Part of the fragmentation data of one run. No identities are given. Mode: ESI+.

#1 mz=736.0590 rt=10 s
ion 115.037: 11;
ion 131.001: 15;
ion 149.012: 8;
ion 377.016: 13;
ion 602.021: 4;
ion 622.026: 25;
ion 644.010: 100;
ion 645.018: 13

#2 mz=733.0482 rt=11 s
ion 115.036: 12;
ion 131.000: 12;
ion 602.023: 29;
ion 622.030: 30;
ion 623.025: 5;
ion 644.009: 100;
ion 645.014: 14;
ion 690.000: 28;
ion 691.011: 9;
ion 708.017: 15

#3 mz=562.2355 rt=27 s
ion 132.102: 6;
ion 137.046: 5;
ion 159.028: 6;
ion 230.139: 17;
ion 248.149: 7;
ion 258.134: 24;
ion 276.144: 100;
ion 277.148: 13;
ion 294.155: 18

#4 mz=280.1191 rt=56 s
ion 116.072: 5;
ion 120.080: 15;
ion 131.055: 10;
ion 132.079: 8;
ion 134.100: 5;
ion 150.077: 100;
ion 156.079: 7;
ion 214.144: 15;
ion 234.116: 10;
ion 247.039: 8

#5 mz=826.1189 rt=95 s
ion 188.071: 31;
ion 189.075: 5;
ion 205.097: 13;
ion 622.028: 100;
ion 623.032: 15

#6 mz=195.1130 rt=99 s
ion 70.067: 34;
ion 82.984: 8;
ion 98.060: 100;
ion 99.061: 10;
ion 102.945: 5;
ion 107.048: 17;
ion 108.060: 6;
ion 135.044: 38;
ion 195.111: 56

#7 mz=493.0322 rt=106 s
ion 104.992: 11;
ion 130.066: 42;
ion 131.070: 5;
ion 142.939: 100;
ion 241.014: 5

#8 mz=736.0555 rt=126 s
ion 115.037: 11;
ion 131.002: 16;
ion 149.013: 8;
ion 602.035: 6;
ion 622.022: 26;
ion 644.009: 100;
ion 645.013: 18

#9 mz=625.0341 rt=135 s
ion 540.006: 11;
ion 622.029: 100;
ion 623.031: 17

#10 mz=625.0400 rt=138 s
ion 477.990: 4;
ion 540.006: 11;
ion 622.029: 100;
ion 623.031: 18

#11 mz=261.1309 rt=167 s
ion 86.097: 10;
ion 112.993: 5;
ion 118.064: 5;
ion 131.003: 33;
ion 149.012: 12;
ion 216.124: 5;
ion 261.132: 100

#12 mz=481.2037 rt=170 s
ion 140.070: 4;
ion 277.130: 60;
ion 278.133: 8;
ion 284.113: 8;
ion 301.141: 4;
ion 302.121: 11;
ion 319.150: 100;
ion 320.150: 12;
ion 481.200: 6

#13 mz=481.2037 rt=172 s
ion 140.069: 9;
ion 147.044: 5;
ion 233.148: 5;
ion 277.130: 57;
ion 278.130: 19;
ion 284.117: 15;
ion 302.126: 24;
ion 319.152: 100;
ion 320.153: 17;
ion 481.205: 4

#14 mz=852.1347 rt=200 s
ion 158.097: 31;
ion 159.100: 6;
ion 188.070: 8;
ion 214.086: 29;
ion 215.090: 4;
ion 231.113: 100;
ion 232.116: 18;
ion 622.029: 59;
ion 623.030: 9

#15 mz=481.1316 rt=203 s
ion 120.080: 5;
ion 129.104: 3;
ion 147.041: 3;
ion 187.039: 4;
ion 297.040: 2;
ion 305.117: 3;
ion 317.085: 30;
ion 318.086: 5;
ion 349.096: 3;
ion 481.133: 100

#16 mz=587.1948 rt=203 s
ion 285.088: 5;
ion 497.093: 22;
ion 498.104: 6;
ion 515.104: 22;
ion 558.014: 7;
ion 587.196: 100

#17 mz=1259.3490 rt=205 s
ion 135.004: 4;
ion 163.039: 100;
ion 164.042: 17;
ion 287.058: 20;
ion 288.057: 4;
ion 307.080: 7;
ion 325.093: 34;
ion 487.145: 49;
ion 488.144: 12;
ion 644.003: 10

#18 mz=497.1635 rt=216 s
ion 103.053: 8;
ion 131.048: 83;
ion 140.068: 7;
ion 147.044: 10;
ion 163.076: 16;
ion 185.058: 29;
ion 305.102: 7;
ion 333.081: 41;
ion 335.095: 83;
ion 497.162: 100

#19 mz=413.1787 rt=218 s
ion 121.066: 6;
ion 130.063: 9;
ion 160.075: 10;
ion 184.074: 58;
ion 280.101: 6;
ion 413.178: 100

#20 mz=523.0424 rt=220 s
ion 130.066: 7;
ion 141.930: 22;
ion 142.938: 100;
ion 145.051: 8;
ion 160.077: 22;
ion 185.040: 9;
ion 217.034: 19;
ion 218.041: 6;
ion 336.963: 6;
ion 492.024: 31

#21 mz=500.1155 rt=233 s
ion 159.067: 6;
ion 160.022: 79;
ion 161.024: 11;
ion 192.048: 100;
ion 193.050: 7

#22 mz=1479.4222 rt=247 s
ion 175.039: 4;
ion 177.054: 37;
ion 207.065: 100;
ion 208.069: 12;
ion 287.054: 10;
ion 339.110: 5;
ion 369.117: 17;
ion 707.215: 9;
ion 708.222: 4

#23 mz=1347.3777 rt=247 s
ion 175.039: 5;
ion 207.065: 100;
ion 208.069: 13;
ion 287.055: 4;
ion 369.118: 15;
ion 449.110: 4

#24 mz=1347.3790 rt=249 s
ion 135.000: 7;
ion 175.043: 5;
ion 207.064: 100;
ion 208.066: 11;
ion 369.121: 19;
ion 449.112: 6

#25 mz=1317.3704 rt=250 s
ion 175.039: 4;
ion 177.054: 29;
ion 207.065: 100;
ion 208.069: 10;
ion 287.055: 5;
ion 351.106: 4;
ion 369.118: 14

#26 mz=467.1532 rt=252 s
ion 97.028: 4;
ion 130.048: 9;
ion 197.064: 13;
ion 210.092: 4;
ion 221.054: 5;
ion 240.107: 5;
ion 450.176: 5;
ion 467.152: 100

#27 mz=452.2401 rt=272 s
ion 86.098: 6;
ion 104.108: 16;
ion 124.998: 6;
ion 184.073: 100;
ion 185.076: 8;
ion 434.232: 4;
ion 452.238: 17

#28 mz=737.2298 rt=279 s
ion 175.038: 13;
ion 207.065: 100;
ion 208.068: 12;
ion 351.109: 8;
ion 369.120: 7;
ion 644.010: 11

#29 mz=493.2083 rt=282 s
ion 131.050: 8;
ion 137.046: 100;
ion 138.041: 4;
ion 138.062: 5;
ion 163.077: 19;
ion 175.039: 10;
ion 177.056: 11;
ion 207.063: 10;
ion 274.107: 5;
ion 493.205: 11

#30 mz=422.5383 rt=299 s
ion 82.983: 11;
ion 112.992: 21;
ion 131.002: 100;
ion 167.023: 20;
ion 172.029: 9;
ion 222.946: 9;
ion 258.979: 14;
ion 263.081: 9;
ion 294.959: 12;
ion 393.966: 11

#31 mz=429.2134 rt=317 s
ion 110.034: 6;
ion 136.014: 6;
ion 137.060: 59;
ion 138.064: 5;
ion 153.041: 100;
ion 154.043: 9;
ion 179.071: 13

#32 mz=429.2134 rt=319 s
ion 110.036: 5;
ion 131.000: 5;
ion 137.061: 55;
ion 138.063: 5;
ion 150.077: 16;
ion 153.041: 100;
ion 154.043: 10;
ion 179.071: 20;
ion 369.197: 6;
ion 426.249: 8

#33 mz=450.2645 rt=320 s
ion 137.059: 6;
ion 167.069: 7;
ion 177.151: 13;
ion 298.179: 22;
ion 299.183: 10;
ion 300.195: 8;
ion 312.192: 13;
ion 313.205: 23;
ion 314.205: 9;
ion 450.264: 100

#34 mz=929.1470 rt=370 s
ion 308.126: 100;
ion 309.129: 21;
ion 627.533: 4;
ion 644.004: 20

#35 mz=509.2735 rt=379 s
ion 104.105: 5;
ion 184.077: 12;
ion 303.143: 5;
ion 509.272: 100

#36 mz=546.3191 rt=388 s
ion 125.002: 4;
ion 135.003: 6;
ion 137.062: 4;
ion 184.072: 72;
ion 185.078: 5;
ion 230.153: 5;
ion 395.252: 5;
ion 396.253: 5;
ion 465.202: 4;
ion 546.323: 100

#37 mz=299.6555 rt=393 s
ion 88.076: 35;
ion 102.092: 10;
ion 106.087: 39;
ion 112.992: 11;
ion 169.062: 13;
ion 258.277: 22;
ion 284.296: 100;
ion 285.296: 17

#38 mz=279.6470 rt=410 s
ion 122.037: 15;
ion 137.060: 100;
ion 138.064: 11

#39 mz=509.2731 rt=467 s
ion 173.003: 4;
ion 283.263: 3;
ion 337.276: 34;
ion 338.279: 5;
ion 377.263: 3;
ion 507.332: 15;
ion 509.272: 100

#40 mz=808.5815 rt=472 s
ion 146.981: 100;
ion 184.075: 38;
ion 603.534: 16;
ion 623.500: 29;
ion 625.515: 51;
ion 626.516: 25;
ion 747.497: 25;
ion 749.505: 26;
ion 806.572: 24;
ion 808.576: 61

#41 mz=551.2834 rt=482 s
ion 95.083: 4;
ion 289.056: 5;
ion 337.275: 32;
ion 338.277: 13;
ion 339.282: 6;
ion 377.261: 4;
ion 463.267: 20;
ion 464.272: 6;
ion 509.273: 21;
ion 551.281: 100

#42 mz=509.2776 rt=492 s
ion 184.075: 6;
ion 283.267: 13;
ion 319.196: 6;
ion 339.292: 8;
ion 340.292: 7;
ion 453.219: 14;
ion 509.281: 100

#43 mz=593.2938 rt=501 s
ion 184.076: 10;
ion 257.031: 8;
ion 258.030: 6;
ion 337.273: 14;
ion 505.274: 18;
ion 506.293: 7;
ion 551.283: 15;
ion 552.277: 6;
ion 553.288: 5;
ion 593.291: 100

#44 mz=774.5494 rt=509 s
ion 86.097: 9;
ion 146.982: 8;
ion 184.073: 100;
ion 196.074: 18;
ion 337.278: 10;
ion 385.271: 29;
ion 597.481: 11;
ion 599.507: 27;
ion 600.508: 15;
ion 774.561: 9

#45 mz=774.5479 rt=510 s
ion 109.101: 8;
ion 146.981: 18;
ion 184.073: 100;
ion 185.076: 11;
ion 385.273: 43;
ion 386.275: 18;
ion 597.491: 8;
ion 599.506: 26;
ion 600.514: 11;
ion 601.520: 18

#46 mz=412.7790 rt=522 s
ion 86.096: 22;
ion 163.015: 21;
ion 319.197: 52;
ion 321.208: 100;
ion 337.211: 39;
ion 339.220: 83;
ion 340.229: 27;
ion 357.232: 37

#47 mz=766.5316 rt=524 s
ion 184.073: 100;
ion 185.076: 21;
ion 186.076: 8;
ion 195.002: 26;
ion 313.273: 9;
ion 337.275: 8;
ion 457.233: 13;
ion 599.506: 10;
ion 625.515: 14;
ion 626.519: 9

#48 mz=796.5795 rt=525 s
ion 146.982: 13;
ion 184.073: 100;
ion 185.077: 7;
ion 195.003: 13;
ion 196.073: 18;
ion 504.343: 5;
ion 625.517: 5;
ion 749.505: 5;
ion 793.501: 6

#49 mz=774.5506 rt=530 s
ion 109.099: 8;
ion 146.982: 13;
ion 184.073: 100;
ion 196.075: 19;
ion 385.276: 44;
ion 386.278: 14;
ion 575.513: 8;
ion 599.502: 20;
ion 600.509: 12;
ion 628.516: 8

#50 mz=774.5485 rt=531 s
ion 146.981: 11;
ion 184.073: 100;
ion 196.072: 18;
ion 263.237: 10;
ion 337.272: 9;
ion 385.274: 45;
ion 386.277: 10;
ion 599.495: 17;
ion 600.508: 9;
ion 628.511: 8

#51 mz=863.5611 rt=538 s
ion 146.982: 13;
ion 279.267: 10;
ion 283.020: 18;
ion 561.521: 12;
ion 601.517: 31;
ion 602.526: 19;
ion 603.534: 100;
ion 604.537: 50;
ion 806.561: 10;
ion 808.582: 23

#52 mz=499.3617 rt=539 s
ion 184.073: 7;
ion 253.152: 3;
ion 497.357: 16;
ion 499.358: 100

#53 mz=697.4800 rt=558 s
ion 151.144: 5;
ion 184.073: 100;
ion 306.277: 16;
ion 575.505: 6;
ion 576.510: 6;
ion 597.483: 13;
ion 599.505: 11;
ion 600.513: 7;
ion 601.519: 11;
ion 602.517: 5

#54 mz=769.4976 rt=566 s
ion 164.009: 27;
ion 184.074: 100;
ion 195.002: 21;
ion 433.233: 56;
ion 457.230: 37;
ion 625.520: 54;
ion 626.523: 36;
ion 627.535: 16;
ion 729.485: 29;
ion 769.497: 62

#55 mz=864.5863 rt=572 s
ion 146.983: 11;
ion 279.269: 10;
ion 561.524: 23;
ion 562.525: 14;
ion 601.517: 40;
ion 602.521: 17;
ion 603.536: 100;
ion 604.539: 38;
ion 804.550: 11;
ion 808.577: 11

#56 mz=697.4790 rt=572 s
ion 184.073: 61;
ion 263.238: 16;
ion 306.278: 17;
ion 337.273: 16;
ion 575.508: 19;
ion 597.488: 33;
ion 599.504: 100;
ion 600.503: 38;
ion 601.519: 34;
ion 602.527: 13

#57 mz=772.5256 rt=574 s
ion 164.010: 16;
ion 184.073: 100;
ion 339.291: 19;
ion 387.291: 18;
ion 433.231: 22;
ion 457.234: 25;
ion 729.487: 22;
ion 769.500: 37;
ion 770.499: 24;
ion 772.525: 24

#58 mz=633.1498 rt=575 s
ion 223.065: 5;
ion 224.063: 3;
ion 225.060: 4;
ion 287.010: 3;
ion 355.072: 4;
ion 356.072: 4;
ion 357.067: 13;
ion 358.069: 4;
ion 431.089: 3;
ion 633.151: 100

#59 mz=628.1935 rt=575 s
ion 223.064: 54;
ion 225.045: 19;
ion 266.998: 19;
ion 281.052: 34;
ion 285.011: 39;
ion 299.061: 36;
ion 355.070: 100;
ion 356.073: 41;
ion 357.067: 29;
ion 371.100: 23

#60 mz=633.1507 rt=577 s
ion 223.064: 8;
ion 225.061: 5;
ion 266.996: 6;
ion 281.049: 8;
ion 287.008: 6;
ion 299.063: 5;
ion 356.074: 4;
ion 357.071: 10;
ion 358.064: 4;
ion 633.147: 100

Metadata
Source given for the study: food metagenome
MS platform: maXis
Preparation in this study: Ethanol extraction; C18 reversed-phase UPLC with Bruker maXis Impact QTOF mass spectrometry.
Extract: ethanol
Method: C18 RP-UPLC, Bruker maXis Impact QTOF
Material: food
Project: ONR - Human Diet - QTOF
Tags: food
